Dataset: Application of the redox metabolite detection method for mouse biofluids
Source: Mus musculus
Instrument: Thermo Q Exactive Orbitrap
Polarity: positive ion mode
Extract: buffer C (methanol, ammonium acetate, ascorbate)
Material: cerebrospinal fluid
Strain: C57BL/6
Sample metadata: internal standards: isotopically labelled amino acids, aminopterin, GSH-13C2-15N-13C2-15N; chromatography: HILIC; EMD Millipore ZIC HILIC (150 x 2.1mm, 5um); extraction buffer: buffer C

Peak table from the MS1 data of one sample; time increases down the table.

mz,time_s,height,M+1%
183.019,589,2.3e4,-
372.065,589,2.2e4,-
141.066,589,2.0e4,-
156.149,589,1.8e4,-
155.081,589,1.8e4,-
476.394,590,4.9e4,-
340.087,590,3.3e4,-
665.015,590,3.0e4,-
198.014,590,2.7e4,-
178.123,590,2.2e4,-
159.065,590,2.2e4,-
141.139,592,3.4e4,-
92.046,592,3.3e4,-
293.989,592,3.2e4,-
72.081,592,3.1e4,-
123.080,592,2.3e4,-
239.127,592,2.0e4,-
340.971,592,1.9e4,-
336.105,592,1.7e4,-
128.071,593,2.2e4,-
158.118,593,2.1e4,-
91.054,593,2.0e4,-
683.025,595,4.7e4,-
168.123,595,3.2e4,-
408.272,595,2.6e4,-
429.012,595,2.6e4,-
157.086,595,2.1e4,-
155.154,595,2.0e4,-
156.102,595,1.7e4,-
136.060,596,8.1e4,-
113.071,596,3.4e4,-
407.016,596,3.3e4,-
190.972,596,3.1e4,-
180.110,596,2.6e4,-
121.045,596,2.2e4,-
484.991,596,1.8e4,-
572.488,598,7.8e4,43
173.021,598,7.5e4,-
367.012,598,7.3e4,-
140.126,598,4.4e4,-
208.191,598,3.6e4,-
216.985,598,2.7e4,-
116.071,598,2.5e4,-
246.028,598,2.2e4,-
545.460,599,7.2e4,-
195.003,599,6.7e4,-
661.031,599,3.9e4,-
364.978,599,3.4e4,-
167.154,599,3.4e4,-
166.097,599,3.4e4,-
464.143,599,2.8e4,-
580.322,599,2.8e4,-
261.071,599,2.7e4,-
362.015,599,2.5e4,-
701.035,601,4.4e4,-
444.990,601,4.4e4,-
253.066,601,4.2e4,-
220.182,601,3.3e4,-
255.118,601,3.2e4,-
139.075,601,2.5e4,-
188.053,601,2.4e4,-
320.989,601,2.1e4,-
643.021,601,2.0e4,-
126.066,601,1.6e4,-
223.119,603,5.9e4,-
379.018,603,4.7e4,-
321.092,603,3.3e4,-
110.071,603,2.7e4,-
185.154,603,2.6e4,-
180.159,603,2.2e4,-
679.041,605,3.1e4,-
414.977,605,2.7e4,-
176.001,605,2.3e4,-
149.071,605,1.7e4,-
467.010,607,4.6e4,-
269.044,607,4.5e4,-
224.076,607,4.3e4,-
228.018,607,4.1e4,-
337.087,607,4.1e4,-
465.033,607,3.9e4,-
695.018,607,3.0e4,-
420.044,607,2.8e4,-
203.143,607,2.6e4,-
252.972,607,2.4e4,-
116.107,607,2.2e4,-
181.122,607,2.0e4,-
132.077,609,8.2e4,-
216.014,609,7.7e4,-
487.028,609,6.3e4,-
211.019,609,6.0e4,-
128.034,609,5.2e4,-
234.025,609,4.7e4,-
298.100,609,4.5e4,-
274.040,609,4.3e4,-
228.071,609,4.0e4,-
397.028,609,3.8e4,-
142.123,609,3.7e4,-
488.991,609,3.3e4,-
205.082,609,3.2e4,-
410.073,609,3.1e4,-
131.034,609,3.0e4,-
175.043,609,2.9e4,-
394.352,609,2.5e4,-
425.040,609,2.1e4,-
118.050,609,1.9e4,-
433.039,612,6.1e4,-
473.032,612,4.4e4,-
342.997,612,4.2e4,-
297.057,612,3.4e4,-
455.021,612,3.2e4,-
451.049,612,3.0e4,-
448.998,612,3.0e4,-
217.107,612,2.5e4,-
185.117,612,2.4e4,-
415.028,612,2.3e4,-
335.028,612,2.2e4,-
251.033,614,8.5e4,-
270.982,614,7.4e4,-
249.000,614,7.2e4,-
176.067,614,6.5e4,-
428.083,614,6.0e4,-
332.044,614,4.7e4,-
246.001,614,4.0e4,-
210.007,614,3.4e4,-
179.064,614,3.3e4,-
233.014,614,3.0e4,-
358.044,614,2.6e4,-
415.211,614,2.4e4,-
120.044,614,2.3e4,-
526.430,614,2.2e4,-
114.066,614,2.1e4,-
122.096,614,1.9e4,-
463.000,616,7.0e4,-
275.087,616,5.9e4,-
112.039,616,5.2e4,-
423.007,616,4.7e4,-
358.981,616,4.6e4,-
447.023,616,4.2e4,-
612.181,616,3.7e4,-
272.007,616,3.6e4,-
254.087,616,2.8e4,-
470.020,616,2.7e4,-
203.183,616,2.5e4,-
444.331,616,2.4e4,-
159.149,616,2.4e4,-
345.029,616,2.4e4,-
315.067,616,2.3e4,-
410.022,616,2.2e4,-
376.055,616,2.0e4,-
189.050,616,1.8e4,-
253.103,618,7.9e4,-
337.000,618,5.9e4,-
457.013,618,4.8e4,-
478.995,618,4.8e4,-
262.103,618,3.5e4,-
173.153,618,3.4e4,-
600.519,618,3.2e4,-
485.012,618,3.1e4,-
408.272,618,2.8e4,-
615.226,618,2.7e4,-
183.101,618,2.5e4,-
150.112,618,2.5e4,-
131.085,618,2.4e4,-
296.035,618,2.4e4,-
118.086,618,2.2e4,-
175.082,618,2.0e4,-
424.362,618,1.9e4,-
235.092,620,5.1e4,-
213.048,620,4.6e4,-
677.006,620,3.2e4,-
327.078,620,2.6e4,-
460.984,620,2.6e4,-
237.196,620,2.5e4,-
365.068,620,2.2e4,-
190.972,622,3.5e4,-
241.031,622,3.2e4,-
322.076,622,2.6e4,-
452.010,622,2.2e4,-
252.123,622,2.1e4,-
154.086,622,2.0e4,-
189.148,622,1.7e4,-
760.218,622,1.5e4,-
350.071,625,5.8e4,-
248.042,625,4.8e4,-
287.001,625,4.3e4,-
476.394,625,3.5e4,-
172.097,625,2.9e4,-
448.290,625,2.8e4,-
72.081,625,2.8e4,-
166.097,625,2.6e4,-
117.102,625,2.5e4,-
615.007,625,2.5e4,-
435.300,625,2.4e4,-
115.123,625,2.3e4,-
535.265,625,1.8e4,-
299.121,627,4.8e4,-
683.024,627,3.2e4,-
293.009,627,3.0e4,-
407.016,627,2.7e4,-
175.112,627,2.7e4,-
438.378,627,2.4e4,-
223.096,627,2.4e4,-
169.133,627,2.1e4,-
252.972,627,2.1e4,-
214.180,627,2.0e4,-
163.112,627,2.0e4,-
320.989,627,2.0e4,-
246.028,627,1.6e4,-
293.989,629,3.2e4,-
149.071,629,3.2e4,-
153.127,629,2.7e4,-
204.050,629,2.2e4,-
166.107,629,2.0e4,-
405.299,629,1.9e4,-
436.991,631,4.8e4,-
332.060,631,3.3e4,-
278.012,631,3.0e4,-
250.000,631,3.0e4,-
293.084,631,2.6e4,-
368.082,631,2.4e4,-
240.142,631,2.2e4,-
128.071,631,2.1e4,-
222.982,633,6.0e4,-
244.964,633,2.6e4,-
109.101,633,2.6e4,-
125.038,633,2.5e4,-
144.927,633,2.1e4,-
96.957,633,2.1e4,-
188.129,633,1.9e4,-
247.226,633,1.9e4,-
292.955,633,1.7e4,-
448.349,633,1.7e4,-
390.064,636,5.5e4,-
142.026,636,4.8e4,-
221.003,636,4.5e4,-
164.008,636,3.7e4,-
226.097,636,2.9e4,-
100.024,636,2.7e4,-
189.148,636,2.6e4,-
156.138,636,2.6e4,-
467.001,636,2.6e4,-
180.087,636,1.9e4,-
203.143,636,1.8e4,-
157.086,636,1.8e4,-
350.326,638,2.5e4,-
124.041,638,2.3e4,-
178.123,638,2.1e4,-
183.138,638,2.1e4,-
239.128,638,2.1e4,-
122.096,638,2.0e4,-
261.120,638,2.0e4,-
155.118,638,1.8e4,-
356.957,638,1.8e4,-
347.071,640,4.2e4,-
220.182,640,3.0e4,-
218.984,640,2.2e4,-
213.185,640,1.6e4,-
150.027,642,2.9e4,-
445.119,642,2.4e4,-
312.167,642,2.3e4,-
535.264,642,2.0e4,-
117.102,642,1.7e4,-
498.960,644,5.6e4,-
596.939,644,4.7e4,-
372.951,644,4.6e4,-
369.053,644,3.5e4,-
335.073,644,3.5e4,-
241.154,644,2.7e4,-
327.077,644,2.6e4,-
138.091,644,2.5e4,-
434.944,644,2.4e4,-
750.946,644,2.3e4,-
115.075,644,1.9e4,-
230.139,644,1.6e4,-
253.103,647,7.6e4,-
268.103,647,3.9e4,-
329.029,647,3.4e4,-
403.305,647,3.0e4,-
182.190,647,3.0e4,-
203.183,647,2.8e4,-
122.060,647,2.7e4,-
313.051,647,2.7e4,-
280.162,647,2.6e4,-
137.071,647,2.5e4,-
140.126,647,2.5e4,-
128.071,647,2.0e4,-
314.146,647,2.0e4,-
428.947,647,1.9e4,-
304.299,647,1.9e4,-
268.190,647,1.8e4,-
256.990,647,1.7e4,-
233.113,649,8.2e4,-
261.071,649,7.3e4,-
257.044,649,6.0e4,-
436.932,649,4.7e4,-
414.950,649,4.0e4,-
256.263,649,3.4e4,-
240.142,649,2.8e4,-
298.017,649,2.7e4,-
564.988,649,2.6e4,-
217.107,649,2.5e4,-
141.066,649,2.5e4,-
211.169,649,2.4e4,-
186.185,649,2.4e4,-
326.048,649,2.0e4,-
291.082,649,1.9e4,-
189.051,649,1.9e4,-
685.002,651,8.5e4,-
574.957,651,8.2e4,-
439.020,651,5.4e4,-
490.982,651,5.1e4,-
552.975,651,4.8e4,-
707.984,651,3.5e4,-
580.960,651,3.1e4,-
700.965,651,3.0e4,-
714.968,651,3.0e4,-
327.252,651,2.9e4,-
405.075,651,2.4e4,-
124.024,651,2.3e4,-
215.164,651,2.2e4,-
169.086,651,2.1e4,-
411.061,651,1.7e4,-
365.082,653,7.8e4,-
124.039,653,3.8e4,-
458.035,653,3.7e4,-
168.123,653,3.1e4,-
139.075,653,2.9e4,-
122.096,653,2.2e4,-
200.040,655,7.5e4,-
442.063,655,6.9e4,-
241.067,655,5.2e4,-
165.051,655,5.0e4,-
558.979,655,4.6e4,-
295.051,655,4.5e4,-
502.971,655,4.3e4,-
462.004,655,3.7e4,-
489.085,655,3.6e4,-
692.991,655,3.5e4,-
492.953,655,3.2e4,-
367.035,655,3.2e4,-
180.159,655,2.7e4,-
350.071,655,2.7e4,-
183.102,655,2.6e4,-
332.999,655,2.2e4,-
408.006,655,2.0e4,-
254.087,657,7.9e4,-
174.992,657,5.1e4,-
462.991,657,4.4e4,-
297.039,657,3.7e4,-
468.004,657,3.3e4,-
441.008,657,2.6e4,-
384.016,657,2.2e4,-
193.122,657,2.0e4,-
188.129,657,2.0e4,-
691.005,660,6.1e4,-
237.108,660,2.7e4,-
226.097,660,2.7e4,-
412.962,660,2.6e4,-
131.085,660,2.5e4,-
298.017,660,1.9e4,-
225.196,660,1.9e4,-
293.097,660,1.9e4,-
223.096,660,1.7e4,-
728.965,662,8.3e4,-
311.028,662,7.8e4,-
389.017,662,5.4e4,-
182.012,662,4.1e4,-
438.378,662,1.9e4,-
237.196,662,1.9e4,-
142.086,662,1.6e4,-
600.519,662,1.6e4,-
100.024,662,1.5e4,-
330.029,664,6.8e4,-
734.982,664,5.3e4,-
498.970,664,5.1e4,-
512.106,664,3.1e4,-
332.005,664,3.1e4,-
127.112,664,2.7e4,-
183.138,664,2.2e4,-
415.042,664,1.8e4,-
158.118,664,1.8e4,-
170.118,664,1.7e4,-
713.000,666,7.4e4,-
580.960,666,2.3e4,-
166.097,666,2.1e4,-
138.091,666,2.0e4,-
400.254,666,1.9e4,-
154.086,666,1.9e4,-
180.102,666,1.6e4,-
334.984,668,5.6e4,-
352.054,668,4.6e4,-
294.007,668,4.5e4,-
90.091,668,4.3e4,-
327.078,668,4.2e4,-
620.435,668,2.6e4,-
247.056,668,2.5e4,-
350.155,668,2.3e4,-
759.219,668,2.1e4,-
193.002,668,2.1e4,-
118.050,668,1.8e4,-
